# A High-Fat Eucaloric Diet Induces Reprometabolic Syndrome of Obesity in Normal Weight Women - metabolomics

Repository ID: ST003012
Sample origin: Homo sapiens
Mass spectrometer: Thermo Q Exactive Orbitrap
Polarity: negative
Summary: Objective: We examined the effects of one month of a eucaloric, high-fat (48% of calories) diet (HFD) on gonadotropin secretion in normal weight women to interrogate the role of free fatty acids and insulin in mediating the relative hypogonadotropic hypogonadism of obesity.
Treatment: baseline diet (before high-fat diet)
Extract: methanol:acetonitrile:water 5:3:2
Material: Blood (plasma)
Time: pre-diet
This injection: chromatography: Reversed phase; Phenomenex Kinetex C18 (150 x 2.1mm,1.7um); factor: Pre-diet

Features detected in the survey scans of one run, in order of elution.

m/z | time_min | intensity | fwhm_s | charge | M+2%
244.908 | 3.95 | 2.6e4 | 3 | - | -
202.026 | 3.96 | 1.2e5 | 12 | - | -
130.964 | 3.96 | 8.5e4 | 13 | - | -
162.967 | 3.96 | 6.1e4 | 6 | - | -
210.900 | 3.96 | 4.8e4 | 13 | - | -
118.943 | 3.96 | 4.2e4 | 7 | - | -
213.935 | 3.96 | 4.1e4 | 16 | - | -
218.006 | 3.96 | 3.7e4 | 11 | - | -
213.899 | 3.96 | 3.5e4 | 8 | - | -
129.018 | 3.96 | 2.8e4 | 4 | - | -
116.894 | 3.96 | 4.2e4 | 3 | - | -
212.901 | 3.96 | 4.1e4 | 10 | - | -
312.899 | 3.96 | 4.0e4 | 10 | - | -
147.920 | 3.96 | 3.8e4 | 16 | - | -
233.924 | 3.96 | 3.6e4 | 10 | - | -
118.050 | 3.96 | 2.7e4 | 3 | - | -
199.919 | 3.97 | 6.3e4 | 22 | - | -
199.883 | 3.97 | 3.4e4 | 9 | - | -
203.990 | 3.97 | 3.3e4 | 9 | - | -
230.909 | 3.97 | 4.6e4 | 13 | - | -
90.932 | 3.97 | 3.3e4 | 2 | - | -
176.858 | 3.97 | 2.6e4 | 6 | - | -
243.909 | 3.99 | 3.4e5 | 17 | - | -
206.944 | 3.99 | 2.3e5 | 15 | - | -
275.881 | 3.99 | 1.4e5 | 16 | - | -
162.934 | 3.99 | 1.3e5 | 14 | - | -
289.897 | 3.99 | 8.2e4 | 16 | - | -
310.903 | 3.99 | 7.1e4 | 10 | - | -
153.913 | 3.99 | 4.0e4 | 22 | - | -
160.938 | 3.99 | 3.1e5 | 17 | - | -
135.894 | 3.99 | 2.5e5 | 13 | - | -
196.885 | 3.99 | 1.9e5 | 15 | - | -
161.913 | 3.99 | 1.7e5 | 9 | - | -
132.899 | 3.99 | 1.1e5 | 16 | - | -
149.936 | 3.99 | 9.5e4 | 12 | - | -
116.948 | 3.99 | 8.7e4 | 15 | - | -
132.029 | 3.99 | 8.1e4 | 15 | - | -
125.071 | 3.99 | 6.0e4 | 23 | - | -
122.974 | 3.99 | 5.9e4 | 21 | - | -
117.066 | 3.99 | 5.7e4 | 20 | - | -
238.913 | 3.99 | 4.8e4 | 11 | - | -
178.965 | 3.99 | 4.8e4 | 14 | - | -
130.956 | 3.99 | 4.0e4 | 14 | - | -
148.918 | 3.99 | 3.9e4 | 8 | - | -
102.932 | 3.99 | 3.8e4 | 11 | - | -
188.949 | 3.99 | 3.3e4 | 5 | - | -
191.947 | 3.99 | 3.0e4 | 5 | - | -
190.949 | 3.99 | 2.9e4 | 2 | - | -
256.946 | 3.99 | 2.9e4 | 8 | - | -
131.016 | 3.99 | 2.5e4 | 5 | - | -
243.100 | 4.00 | 3.6e4 | 5 | - | -
114.987 | 4.00 | 2.4e4 | 2 | - | -
178.950 | 4.01 | 3.3e4 | 5 | - | -
130.050 | 4.01 | 2.0e4 | 3 | - | -
116.924 | 4.02 | 1.8e5 | 3 | - | -
98.955 | 4.02 | 9.4e4 | 16 | - | -
316.891 | 4.02 | 7.2e4 | 9 | - | -
90.026 | 4.02 | 6.1e4 | 7 | - | -
108.044 | 4.02 | 5.0e4 | 29 | - | -
276.880 | 4.02 | 4.9e4 | 14 | - | -
201.859 | 4.02 | 3.8e4 | 9 | - | -
164.934 | 4.02 | 3.7e4 | 10 | - | -
260.902 | 4.02 | 3.6e4 | 11 | - | -
218.104 | 4.02 | 3.1e4 | 7 | - | -
117.932 | 4.02 | 3.1e4 | 2 | - | -
116.070 | 4.02 | 2.7e4 | 3 | - | -
215.093 | 4.02 | 2.6e4 | 2 | - | -
116.924 | 4.03 | 1.4e5 | 9 | - | -
103.039 | 4.04 | 7.7e4 | 26 | - | -
157.005 | 4.04 | 3.7e4 | 17 | - | -
99.055 | 4.04 | 2.6e4 | 3 | - | -
171.019 | 4.04 | 2.4e4 | 2 | - | -
217.854 | 4.05 | 3.5e5 | 11 | - | -
214.859 | 4.05 | 1.6e5 | 11 | - | -
200.858 | 4.05 | 1.4e5 | 13 | - | -
292.837 | 4.05 | 9.8e4 | 10 | - | -
274.884 | 4.05 | 7.5e4 | 20 | - | -
134.046 | 4.05 | 3.2e4 | 5 | - | -
179.093 | 4.05 | 3.2e4 | 10 | - | -
126.055 | 4.06 | 4.2e4 | 32 | - | -
317.779 | 4.06 | 3.3e4 | 7 | - | -
215.914 | 4.06 | 3.2e4 | 6 | - | -
176.894 | 4.06 | 3.0e4 | 9 | - | -
255.949 | 4.06 | 2.8e4 | 6 | - | -
106.048 | 4.06 | 2.4e4 | 3 | - | -
112.050 | 4.06 | 1.0e5 | 18 | - | -
92.032 | 4.06 | 8.7e4 | 27 | - | -
131.035 | 4.07 | 3.5e5 | 22 | - | -
133.040 | 4.07 | 1.8e5 | 18 | - | -
193.073 | 4.07 | 1.1e5 | 18 | - | -
192.077 | 4.07 | 8.5e4 | 16 | - | -
149.054 | 4.07 | 5.1e4 | 26 | - | -
232.084 | 4.07 | 4.4e4 | 13 | - | -
199.850 | 4.07 | 4.1e4 | 12 | - | -
215.093 | 4.07 | 3.3e4 | 8 | - | -
229.084 | 4.07 | 3.1e4 | 9 | - | -
255.100 | 4.07 | 2.9e4 | 7 | - | -
170.046 | 4.08 | 3.2e4 | 12 | - | -
220.084 | 4.09 | 3.5e4 | 13 | - | -
186.067 | 4.09 | 3.4e4 | 9 | - | -
226.073 | 4.09 | 2.9e4 | 7 | - | -
163.062 | 4.09 | 4.1e5 | 23 | 1 | 9
175.062 | 4.09 | 2.6e5 | 24 | - | -
162.066 | 4.09 | 2.3e5 | 24 | - | -
189.078 | 4.09 | 2.0e5 | 22 | - | -
177.077 | 4.09 | 1.7e5 | 24 | - | -
111.055 | 4.09 | 1.6e5 | 28 | - | -
178.061 | 4.09 | 1.4e5 | 18 | - | -
316.779 | 4.09 | 1.2e5 | 7 | - | -
173.046 | 4.09 | 1.2e5 | 12 | - | -
196.894 | 4.09 | 1.1e5 | 11 | - | -
202.073 | 4.09 | 1.1e5 | 13 | - | -
137.046 | 4.09 | 1.1e5 | 20 | - | -
218.853 | 4.09 | 1.0e5 | 20 | - | -
179.057 | 4.09 | 1.0e5 | 22 | - | -
137.891 | 4.09 | 1.0e5 | 12 | - | -
174.066 | 4.09 | 9.7e4 | 10 | - | -
256.927 | 4.09 | 9.4e4 | 16 | - | -
339.797 | 4.09 | 8.8e4 | 13 | - | -
190.073 | 4.09 | 8.8e4 | 20 | - | -
334.798 | 4.09 | 8.7e4 | 13 | - | -
216.089 | 4.09 | 8.4e4 | 10 | - | -
270.943 | 4.09 | 7.9e4 | 21 | - | -
168.077 | 4.09 | 7.6e4 | 12 | - | -
141.066 | 4.09 | 7.3e4 | 18 | - | -
214.073 | 4.09 | 6.6e4 | 14 | - | -
204.089 | 4.09 | 6.3e4 | 10 | - | -
143.035 | 4.09 | 6.1e4 | 17 | - | -
188.057 | 4.09 | 6.0e4 | 12 | - | -
228.089 | 4.09 | 5.2e4 | 12 | - | -
207.088 | 4.09 | 5.0e4 | 12 | - | -
172.051 | 4.09 | 4.9e4 | 10 | - | -
217.073 | 4.09 | 4.8e4 | 23 | - | -
242.911 | 4.09 | 4.5e4 | 18 | - | -
258.923 | 4.09 | 4.0e4 | 20 | - | -
204.928 | 4.09 | 3.7e4 | 5 | - | -
129.045 | 4.09 | 3.7e4 | 15 | - | -
182.961 | 4.09 | 3.6e4 | 12 | - | -
178.073 | 4.09 | 3.3e4 | 13 | - | -
338.795 | 4.10 | 1.1e5 | 12 | - | -
288.899 | 4.10 | 7.8e4 | 13 | - | -
210.921 | 4.10 | 7.0e4 | 15 | - | -
147.055 | 4.10 | 6.2e4 | 18 | - | -
139.061 | 4.10 | 5.4e4 | 22 | - | -
307.908 | 4.10 | 3.1e4 | 13 | - | -
164.057 | 4.10 | 3.1e4 | 5 | - | -
185.046 | 4.10 | 2.9e4 | 12 | - | -
160.070 | 4.10 | 2.6e4 | 2 | - | -
192.088 | 4.10 | 2.6e4 | 3 | - | -
341.796 | 4.11 | 3.2e4 | 14 | - | -
202.903 | 4.11 | 3.2e4 | 14 | - | -
117.931 | 4.11 | 3.0e4 | 9 | - | -
119.024 | 4.12 | 1.9e5 | 20 | - | -
88.987 | 4.12 | 1.7e5 | 15 | - | -
161.046 | 4.12 | 1.6e5 | 18 | - | -
187.062 | 4.12 | 1.3e5 | 19 | - | -
94.028 | 4.12 | 1.2e5 | 20 | - | -
191.093 | 4.12 | 8.2e4 | 23 | - | -
176.046 | 4.12 | 7.3e4 | 16 | - | -
147.030 | 4.12 | 7.2e4 | 11 | - | -
153.066 | 4.12 | 6.4e4 | 12 | - | -
132.019 | 4.12 | 6.1e4 | 15 | - | -
199.062 | 4.12 | 5.5e4 | 15 | - | -
167.057 | 4.12 | 4.8e4 | 17 | - | -
151.070 | 4.12 | 4.1e4 | 18 | - | -
213.078 | 4.12 | 4.0e4 | 15 | - | -
92.013 | 4.12 | 3.9e4 | 12 | - | -
154.974 | 4.12 | 3.7e4 | 9 | - | -
96.044 | 4.12 | 3.6e4 | 25 | - | -
113.071 | 4.12 | 3.6e4 | 15 | - | -
146.046 | 4.12 | 3.5e4 | 12 | - | -
143.915 | 4.12 | 3.2e4 | 5 | - | -
112.998 | 4.12 | 3.2e4 | 3 | - | -
199.073 | 4.12 | 3.1e4 | 5 | - | -
230.068 | 4.12 | 2.6e4 | 7 | - | -
121.039 | 4.12 | 3.8e5 | 23 | 1 | -
174.946 | 4.12 | 3.4e5 | 18 | - | -
160.051 | 4.12 | 1.7e5 | 21 | - | -
340.796 | 4.12 | 1.5e5 | 16 | - | -
78.958 | 4.12 | 1.4e5 | 17 | - | -
285.990 | 4.12 | 1.1e5 | 9 | - | -
337.797 | 4.12 | 1.0e5 | 19 | - | -
191.057 | 4.12 | 8.3e4 | 14 | - | -
158.035 | 4.12 | 5.8e4 | 12 | - | -
126.066 | 4.12 | 4.9e4 | 25 | - | -
94.003 | 4.12 | 4.9e4 | 20 | - | -
203.057 | 4.12 | 4.8e4 | 16 | - | -
200.057 | 4.12 | 4.4e4 | 12 | - | -
176.057 | 4.12 | 4.1e4 | 21 | - | -
293.892 | 4.12 | 4.0e4 | 22 | - | -
135.038 | 4.12 | 3.5e4 | 16 | - | -
212.917 | 4.12 | 3.5e4 | 10 | - | -
241.084 | 4.12 | 3.3e4 | 4 | - | -
240.089 | 4.12 | 2.4e4 | 2 | - | -
169.061 | 4.13 | 1.2e5 | 19 | - | -
159.030 | 4.13 | 5.1e4 | 20 | - | -
122.024 | 4.13 | 5.1e4 | 36 | - | -
108.027 | 4.13 | 3.7e4 | 15 | - | -
208.072 | 4.13 | 3.5e4 | 18 | - | -
149.071 | 4.13 | 3.3e4 | 18 | - | -
206.068 | 4.13 | 2.7e4 | 17 | - | -
190.062 | 4.13 | 5.2e4 | 18 | - | -
165.041 | 4.13 | 5.1e4 | 17 | - | -
198.905 | 4.14 | 2.6e4 | 6 | - | -
342.799 | 4.15 | 6.6e4 | 12 | - | -
117.020 | 4.15 | 6.6e4 | 12 | - | -
145.040 | 4.15 | 3.2e4 | 16 | - | -
196.905 | 4.15 | 6.6e4 | 14 | - | -
336.796 | 4.15 | 6.0e4 | 12 | - | -
123.038 | 4.15 | 4.1e4 | 24 | - | -
218.068 | 4.15 | 3.4e4 | 19 | - | -
235.979 | 4.15 | 2.3e4 | 2 | - | -
149.035 | 4.16 | 6.6e4 | 26 | - | -
129.003 | 4.16 | 3.1e4 | 6 | - | -
244.084 | 4.16 | 3.0e4 | 11 | - | -
94.976 | 4.16 | 2.6e4 | 11 | - | -
210.088 | 4.16 | 2.0e4 | 2 | - | -
98.035 | 4.16 | 1.7e5 | 25 | - | -
139.050 | 4.16 | 1.7e5 | 25 | - | -
166.061 | 4.16 | 1.6e5 | 20 | - | -
154.061 | 4.16 | 1.4e5 | 30 | - | -
98.043 | 4.16 | 5.4e4 | 30 | - | -
181.072 | 4.16 | 4.3e4 | 16 | - | -
77.013 | 4.16 | 3.4e4 | 7 | - | -
156.908 | 4.16 | 3.3e4 | 8 | - | -
286.998 | 4.16 | 2.7e4 | 7 | - | -
113.059 | 4.16 | 2.0e4 | 7 | - | -
258.943 | 4.17 | 3.3e4 | 9 | - | -
168.910 | 4.17 | 2.7e4 | 6 | - | -
183.077 | 4.17 | 2.5e4 | 7 | - | -
181.966 | 4.17 | 2.4e4 | 3 | - | -
223.977 | 4.18 | 1.2e5 | 11 | - | -
237.992 | 4.18 | 5.6e4 | 11 | - | -
242.930 | 4.18 | 5.0e4 | 11 | - | -
163.050 | 4.18 | 3.4e4 | 16 | - | -
300.900 | 4.18 | 3.1e4 | 5 | - | -
234.885 | 4.18 | 2.6e4 | 4 | - | -
164.057 | 4.18 | 2.2e4 | 4 | - | -
236.992 | 4.18 | 4.1e5 | 16 | - | -
158.978 | 4.18 | 4.0e5 | 9 | 1 | -
240.933 | 4.18 | 2.4e5 | 11 | - | -
140.045 | 4.18 | 2.3e5 | 26 | - | -
254.949 | 4.18 | 1.5e5 | 11 | - | -
144.998 | 4.18 | 1.5e5 | 9 | - | -
224.974 | 4.18 | 1.4e5 | 12 | - | -
194.981 | 4.18 | 1.3e5 | 11 | - | -
189.007 | 4.18 | 1.3e5 | 23 | - | -
134.959 | 4.18 | 1.2e5 | 10 | - | -
236.870 | 4.18 | 1.1e5 | 29 | - | -
116.923 | 4.18 | 1.1e5 | 7 | - | -
159.014 | 4.18 | 1.1e5 | 10 | - | -
188.009 | 4.18 | 1.1e5 | 8 | - | -
130.982 | 4.18 | 1.1e5 | 9 | - | -
209.961 | 4.18 | 9.3e4 | 11 | - | -
152.970 | 4.18 | 7.9e4 | 9 | - | -
162.955 | 4.18 | 7.8e4 | 11 | - | -
84.021 | 4.18 | 4.5e4 | 28 | - | -
272.959 | 4.18 | 4.4e4 | 7 | - | -
230.909 | 4.18 | 4.3e4 | 6 | - | -
241.933 | 4.18 | 4.3e4 | 18 | - | -
198.918 | 4.18 | 3.5e4 | 9 | - | -
230.948 | 4.18 | 3.4e4 | 5 | - | -
178.950 | 4.18 | 3.1e4 | 9 | - | -
164.934 | 4.18 | 3.0e4 | 8 | - | -
114.987 | 4.18 | 2.9e4 | 5 | - | -
170.978 | 4.18 | 2.9e4 | 9 | - | -
196.977 | 4.18 | 2.9e4 | 10 | - | -
121.003 | 4.18 | 2.7e4 | 19 | - | -
246.100 | 4.18 | 2.6e4 | 5 | - | -
276.897 | 4.18 | 2.3e4 | 4 | - | -
164.944 | 4.18 | 2.1e4 | 5 | - | -
151.061 | 4.19 | 8.1e4 | 20 | - | -
66.008 | 4.19 | 6.4e4 | 20 | - | -
85.039 | 4.19 | 6.0e4 | 24 | - | -
177.041 | 4.19 | 4.5e4 | 18 | - | -
142.061 | 4.19 | 4.4e4 | 21 | - | -
139.014 | 4.19 | 2.3e4 | 2 | - | -
237.871 | 4.21 | 2.0e5 | 31 | - | -
210.958 | 4.21 | 1.2e5 | 13 | - | -
239.871 | 4.21 | 1.2e5 | 35 | - | -
238.990 | 4.21 | 7.6e4 | 10 | - | -
124.039 | 4.21 | 5.0e4 | 25 | - | -
117.003 | 4.21 | 4.6e4 | 11 | - | -
256.946 | 4.21 | 4.0e4 | 10 | - | -
184.903 | 4.21 | 2.9e4 | 13 | - | -
96.027 | 4.21 | 2.4e4 | 16 | - | -
262.881 | 4.21 | 2.0e4 | 4 | - | -
164.895 | 4.22 | 3.5e5 | 26 | - | -
161.893 | 4.22 | 3.4e5 | 26 | - | -
158.892 | 4.22 | 3.3e5 | 27 | - | -
240.871 | 4.22 | 3.0e5 | 32 | - | -
238.870 | 4.22 | 2.1e5 | 35 | - | -
234.872 | 4.22 | 1.8e5 | 31 | - | -
174.991 | 4.22 | 1.7e5 | 17 | - | -
180.965 | 4.22 | 1.7e5 | 9 | - | -
135.019 | 4.22 | 1.1e5 | 26 | - | -
204.904 | 4.22 | 5.1e4 | 19 | - | -
194.057 | 4.22 | 4.6e4 | 25 | - | -
212.937 | 4.22 | 4.4e4 | 13 | - | -
255.949 | 4.22 | 4.2e4 | 11 | - | -
167.045 | 4.22 | 4.1e4 | 18 | - | -
99.007 | 4.22 | 2.6e4 | 7 | - | -
116.962 | 4.22 | 2.4e4 | 18 | - | -
272.938 | 4.22 | 2.4e4 | 3 | - | -
192.964 | 4.22 | 2.3e4 | 3 | - | -
142.943 | 4.22 | 2.2e4 | 14 | - | -
195.982 | 4.22 | 2.1e4 | 4 | - | -
99.055 | 4.22 | 2.1e4 | 5 | - | -
99.044 | 4.22 | 2.0e4 | 3 | - | -
100.925 | 4.23 | 2.2e4 | 17 | - | -
270.926 | 4.24 | 3.0e4 | 17 | - | -
117.932 | 4.24 | 2.3e4 | 6 | - | -
183.077 | 4.24 | 2.3e4 | 9 | - | -
84.019 | 4.25 | 7.4e4 | 28 | - | -
157.005 | 4.25 | 2.5e4 | 5 | - | -
196.072 | 4.26 | 3.3e4 | 22 | - | -
155.056 | 4.26 | 1.8e4 | 3 | - | -
131.045 | 4.27 | 3.5e4 | 4 | - | -
183.052 | 4.27 | 1.9e4 | 3 | - | -
206.057 | 4.27 | 1.8e4 | 6 | - | -
132.981 | 4.28 | 5.3e4 | 21 | - | -
195.052 | 4.28 | 2.1e4 | 11 | - | -
161.035 | 4.28 | 1.7e4 | 4 | - | -
307.908 | 4.28 | 1.6e4 | 3 | - | -
196.943 | 4.28 | 4.6e4 | 18 | - | -
252.970 | 4.28 | 3.5e4 | 15 | - | -
221.068 | 4.28 | 2.4e4 | 18 | - | -
150.889 | 4.28 | 2.3e4 | 17 | - | -
207.052 | 4.28 | 1.8e4 | 4 | - | -
165.030 | 4.28 | 1.7e4 | 5 | - | -
114.055 | 4.28 | 1.7e4 | 4 | - | -
203.990 | 4.29 | 3.6e4 | 20 | - | -
110.071 | 4.30 | 1.4e4 | 3 | - | -
118.965 | 4.31 | 8.4e4 | 17 | - | -
238.954 | 4.31 | 8.2e4 | 17 | - | -
90.970 | 4.31 | 4.0e4 | 20 | - | -
256.911 | 4.31 | 3.9e4 | 11 | - | -
184.072 | 4.31 | 2.9e4 | 16 | - | -
124.059 | 4.31 | 2.2e4 | 4 | - | -
212.917 | 4.31 | 1.9e4 | 2 | - | -
138.019 | 4.31 | 1.5e4 | 3 | - | -
160.976 | 4.31 | 2.1e5 | 19 | - | -
224.938 | 4.31 | 9.8e4 | 18 | - | -
168.948 | 4.31 | 3.5e4 | 24 | - | -
144.040 | 4.31 | 2.8e4 | 13 | - | -
116.934 | 4.31 | 2.3e4 | 13 | - | -
192.948 | 4.31 | 2.1e4 | 14 | - | -
253.988 | 4.31 | 2.0e4 | 12 | - | -
92.013 | 4.31 | 1.8e4 | 4 | - | -
134.046 | 4.31 | 1.5e4 | 5 | - | -
200.880 | 4.33 | 2.9e4 | 12 | - | -
168.910 | 4.33 | 1.9e4 | 2 | - | -
230.909 | 4.33 | 1.8e4 | 5 | - | -
307.908 | 4.33 | 1.6e4 | 3 | - | -
172.885 | 4.34 | 3.4e4 | 13 | - | -
190.928 | 4.34 | 2.1e4 | 11 | - | -
125.928 | 4.34 | 2.1e4 | 14 | - | -
192.041 | 4.34 | 1.9e4 | 4 | - | -
172.965 | 4.34 | 1.3e4 | 4 | - | -
242.873 | 4.34 | 1.1e5 | 37 | - | -
150.937 | 4.34 | 5.0e4 | 18 | - | -
178.932 | 4.34 | 3.8e4 | 18 | - | -
246.887 | 4.34 | 3.7e4 | 22 | - | -
197.067 | 4.34 | 2.6e4 | 16 | - | -
208.940 | 4.34 | 2.5e4 | 12 | - | -
185.056 | 4.34 | 1.6e4 | 7 | - | -
155.056 | 4.34 | 1.6e4 | 11 | - | -
152.082 | 4.34 | 1.6e4 | 4 | - | -
183.934 | 4.34 | 1.6e4 | 8 | - | -
146.960 | 4.35 | 1.8e5 | 18 | - | -
260.902 | 4.35 | 3.4e4 | 13 | - | -
117.931 | 4.35 | 2.7e4 | 7 | - | -
262.819 | 4.35 | 2.4e4 | 14 | - | -
256.866 | 4.35 | 1.9e4 | 17 | - | -
92.973 | 4.35 | 1.7e4 | 2 | - | -
199.851 | 4.35 | 1.7e4 | 3 | - | -
101.932 | 4.35 | 1.6e4 | 3 | - | -
141.091 | 4.35 | 1.4e4 | 3 | - | -
116.924 | 4.36 | 1.1e5 | 12 | - | -
139.943 | 4.36 | 1.8e4 | 9 | - | -
207.052 | 4.36 | 1.7e4 | 4 | - | -
83.026 | 4.38 | 2.3e4 | 4 | - | -
117.931 | 4.40 | 1.8e4 | 7 | - | -
256.847 | 4.40 | 1.7e4 | 4 | - | -
93.044 | 4.40 | 1.6e4 | 14 | - | -
269.983 | 4.40 | 1.5e4 | 5 | - | -
100.022 | 4.40 | 1.3e4 | 2 | - | -
137.071 | 4.40 | 1.6e4 | 6 | - | -
116.941 | 4.41 | 1.5e4 | 7 | - | -
168.910 | 4.42 | 1.3e4 | 3 | - | -
92.973 | 4.42 | 1.9e4 | 4 | - | -
207.088 | 4.43 | 1.4e4 | 9 | - | -
307.908 | 4.44 | 1.3e4 | 4 | - | -
172.997 | 4.44 | 1.8e4 | 5 | - | -
134.046 | 4.44 | 1.4e4 | 12 | - | -
172.965 | 4.45 | 1.4e4 | 2 | - | -
145.086 | 4.45 | 1.3e4 | 11 | - | -
145.097 | 4.45 | 1.3e4 | 4 | - | -
207.052 | 4.46 | 1.6e4 | 5 | - | -
198.905 | 4.46 | 1.4e4 | 8 | - | -
